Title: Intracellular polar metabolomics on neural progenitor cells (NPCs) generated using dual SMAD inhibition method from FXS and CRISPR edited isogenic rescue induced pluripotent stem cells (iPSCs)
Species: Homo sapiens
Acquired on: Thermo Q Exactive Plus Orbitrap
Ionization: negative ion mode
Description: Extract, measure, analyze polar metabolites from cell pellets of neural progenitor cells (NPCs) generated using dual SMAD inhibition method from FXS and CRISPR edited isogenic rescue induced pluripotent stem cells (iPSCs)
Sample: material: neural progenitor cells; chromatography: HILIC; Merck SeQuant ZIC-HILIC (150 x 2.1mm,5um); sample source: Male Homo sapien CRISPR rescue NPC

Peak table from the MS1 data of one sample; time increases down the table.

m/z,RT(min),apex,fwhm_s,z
127.002,3.44,8.0e4,14,-
117.054,3.46,1.3e5,24,-
167.979,3.46,9.1e4,12,-
111.044,3.46,8.0e4,32,-
132.867,3.46,7.2e4,7,-
94.040,3.49,1.1e5,16,-
106.036,3.49,8.8e4,23,-
139.075,3.49,8.3e4,19,-
94.976,3.49,8.2e4,9,-
92.032,3.49,7.8e4,13,-
179.034,3.51,7.1e4,17,-
154.050,3.53,7.9e4,22,-
174.041,3.53,6.9e4,10,-
79.029,3.56,7.7e4,10,-
87.044,3.58,3.6e5,62,-
187.098,3.58,9.3e4,24,-
203.001,3.61,3.9e5,12,-
107.037,3.61,1.6e5,7,-
138.019,3.61,1.4e5,178,-
152.034,3.61,1.1e5,66,-
220.101,3.61,8.4e4,17,-
94.982,3.61,7.6e4,13,-
135.038,3.61,6.9e4,6,-
139.974,3.63,7.6e4,20,-
133.991,3.65,3.3e5,17,-
162.959,3.65,7.1e4,26,-
153.055,3.65,6.8e4,12,-
93.044,3.70,1.4e5,27,-
120.995,3.73,5.0e5,125,-
174.022,3.73,2.1e5,95,-
147.030,3.73,2.0e5,27,-
97.003,3.73,1.5e5,10,-
172.070,3.73,1.2e5,30,-
138.055,3.73,1.0e5,68,-
190.061,3.73,9.1e4,23,-
106.048,3.73,8.2e4,10,-
187.073,3.73,8.2e4,6,-
149.071,3.73,8.1e4,12,-
160.070,3.73,7.4e4,13,-
107.060,3.73,6.8e4,7,-
